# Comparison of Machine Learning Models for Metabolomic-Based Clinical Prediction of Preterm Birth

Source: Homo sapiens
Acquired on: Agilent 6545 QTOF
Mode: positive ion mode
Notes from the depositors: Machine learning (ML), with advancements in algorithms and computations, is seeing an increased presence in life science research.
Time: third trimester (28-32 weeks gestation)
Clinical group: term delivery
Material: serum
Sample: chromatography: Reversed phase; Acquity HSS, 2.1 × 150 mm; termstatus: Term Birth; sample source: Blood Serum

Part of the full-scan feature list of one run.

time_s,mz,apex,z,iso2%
424,236.162,1.4e3,-,-
424,339.141,3.6e2,-,-
424,119.087,3.4e2,-,-
424,249.109,3.0e2,-,-
424,292.151,1.1e3,-,-
424,91.007,5.8e2,-,-
424,291.018,4.3e2,-,-
424,943.988,3.6e2,-,-
424,103.955,3.3e2,-,-
424,277.921,3.2e2,-,-
425,133.064,7.8e2,-,-
425,230.048,6.2e2,-,-
425,189.023,6.1e2,-,-
425,235.027,4.8e2,-,-
425,151.075,4.3e2,-,-
425,221.115,9.5e2,-,-
425,331.151,9.2e2,-,-
425,223.130,8.6e2,-,-
425,236.066,4.0e2,-,-
425,291.120,3.4e2,-,-
425,145.035,3.6e2,-,-
425,167.013,3.3e2,-,-
425,64.016,3.0e2,-,-
426,253.104,7.1e2,-,-
426,315.177,1.5e3,-,-
426,579.369,6.3e2,-,-
426,356.881,3.9e2,-,-
426,211.094,3.1e2,-,-
427,274.237,1.1e3,-,-
427,623.396,6.5e2,-,-
427,535.343,3.9e2,-,-
427,667.422,6.6e2,-,-
427,90.009,3.2e2,-,-
427,285.130,3.2e2,-,-
428,327.177,4.1e2,-,-
428,184.003,3.8e2,-,-
428,101.950,1.8e3,-,-
428,389.232,7.7e2,2,-
428,160.957,6.6e2,-,-
429,142.976,1.3e3,-,-
429,711.448,4.3e2,-,-
429,279.120,4.3e2,-,-
429,341.193,1.0e3,-,-
429,411.245,9.0e2,-,-
429,293.136,3.2e2,-,-
429,309.130,1.1e3,-,-
429,291.156,3.5e2,-,-
429,423.197,3.1e2,-,-
430,209.115,1.2e3,-,-
430,163.075,1.1e3,-,-
430,367.218,5.7e2,-,-
430,205.119,5.1e2,-,-
430,145.035,4.5e2,-,-
430,284.960,5.1e2,-,-
430,145.065,4.6e2,-,-
430,367.171,3.6e2,-,-
430,433.258,8.4e2,2,-
430,157.572,7.3e2,-,-
430,295.070,3.3e2,-,-
431,359.137,1.6e3,-,-
431,382.144,1.4e3,-,-
431,171.101,8.6e2,-,-
431,239.164,8.4e2,-,-
431,376.126,8.3e2,-,-
431,125.096,7.6e2,-,-
431,381.187,7.3e2,-,-
431,185.570,6.6e2,-,-
431,320.182,5.7e2,-,-
431,381.118,4.8e2,-,-
431,203.094,4.3e2,-,-
431,286.958,4.2e2,-,-
431,587.308,1.2e3,1,-
431,398.108,8.9e2,-,-
431,328.096,8.2e2,-,-
431,404.125,6.1e2,-,-
431,169.594,5.4e2,-,-
431,369.122,4.9e2,-,-
431,254.247,4.6e2,-,-
431,483.085,3.2e2,-,-
431,329.102,6.0e2,-,-
431,609.289,3.8e2,-,-
431,221.153,3.5e2,-,-
431,292.210,3.1e2,-,-
432,301.198,9.0e2,-,-
432,455.271,6.8e2,2,-
432,373.218,5.5e2,-,-
432,158.154,7.8e2,-,-
432,411.746,4.8e2,-,-
432,70.991,5.1e2,-,-
432,353.193,4.6e2,-,-
432,227.126,3.8e2,-,-
432,124.964,3.1e2,-,-
433,177.006,3.1e2,-,-
433,124.087,3.0e2,-,-
433,277.103,3.8e2,-,-
433,167.013,3.3e2,-,-
433,285.166,3.0e2,-,-
434,477.284,6.5e2,-,-
434,391.207,4.7e2,-,-
434,488.298,4.2e2,-,-
434,253.140,4.1e2,-,-
434,466.314,3.9e2,-,-
434,90.008,3.0e2,-,-
434,311.145,3.9e2,-,-
434,339.177,9.1e2,-,-
434,313.161,3.6e2,-,-
435,233.114,5.0e2,-,-
435,263.122,1.4e3,-,-
435,309.166,1.3e3,-,-
435,388.088,4.7e2,-,-
435,86.518,4.4e2,-,-
435,236.133,3.1e2,-,-
435,172.028,1.6e3,-,-
435,266.145,1.3e3,2,-
435,313.096,9.9e2,-,-
435,57.069,8.8e2,-,-
435,239.130,5.5e2,-,-
435,521.310,5.0e2,-,-
435,499.297,4.6e2,-,-
435,293.136,4.4e2,-,-
435,255.117,3.6e2,-,-
435,371.097,3.5e2,-,-
435,490.221,3.3e2,-,-
435,291.156,3.2e2,-,-
436,347.208,1.4e3,2,-
436,150.072,1.1e3,-,-
436,188.000,8.7e2,-,-
436,521.262,5.4e2,-,-
436,112.991,4.5e2,-,-
436,190.000,3.9e2,-,-
436,459.291,3.4e2,-,-
436,543.322,3.3e2,-,-
436,318.074,3.2e2,-,-
436,293.172,3.0e2,-,-
436,170.083,1.4e3,-,-
436,175.080,4.7e2,-,-
436,405.078,4.7e2,-,-
436,277.140,4.2e2,-,-
436,145.122,4.0e2,-,-
436,223.130,3.2e2,-,-
436,327.140,1.0e3,-,-
436,345.223,6.8e2,-,-
436,100.076,3.8e2,-,-
437,109.101,7.0e2,-,-
437,283.150,4.9e2,-,-
437,208.170,3.6e2,-,-
437,122.097,3.3e2,-,-
437,191.104,4.0e2,-,-
437,267.156,3.3e2,-,-
437,499.249,8.2e2,-,-
438,145.035,4.0e2,-,-
438,389.249,1.0e3,-,-
438,386.252,4.3e2,-,-
439,265.177,1.0e3,-,-
439,433.275,8.4e2,-,-
439,96.961,7.6e2,-,-
439,295.070,4.5e2,-,-
439,177.007,3.6e2,-,-
439,182.985,3.4e2,-,-
439,247.130,1.6e3,-,-
439,219.099,4.5e2,-,-
440,91.505,1.1e3,-,-
440,193.120,8.7e2,-,-
440,184.003,3.8e2,-,-
440,410.288,3.0e2,-,-
440,329.195,3.8e2,-,-
440,337.197,3.4e2,-,-
440,104.009,3.2e2,-,-
441,521.325,3.1e2,-,-
441,239.127,1.0e3,-,-
441,208.139,6.5e2,-,-
441,249.109,6.0e2,-,-
441,159.554,5.1e2,-,-
441,477.300,4.3e2,-,-
441,105.033,4.0e2,-,-
442,69.994,1.1e3,-,-
442,186.956,8.7e2,-,-
442,355.211,5.2e2,-,-
442,243.055,4.4e2,-,-
442,103.955,3.1e2,-,-
442,391.207,5.5e2,-,-
442,199.181,4.6e2,-,-
442,214.918,3.4e2,-,-
442,231.907,3.2e2,-,-
442,210.080,5.3e2,-,-
442,390.251,3.2e2,-,-
443,311.182,1.0e3,-,-
443,169.053,7.2e2,-,-
443,271.049,6.8e2,-,-
443,216.097,6.0e2,-,-
443,112.955,4.3e2,-,-
443,296.255,1.1e3,-,-
443,205.144,3.7e2,-,-
443,158.154,3.5e2,-,-
444,332.182,1.3e3,-,-
445,267.156,3.6e2,-,-
445,295.151,3.2e2,-,-
445,318.075,1.7e3,-,-
445,367.171,9.6e2,-,-
445,175.080,8.4e2,-,-
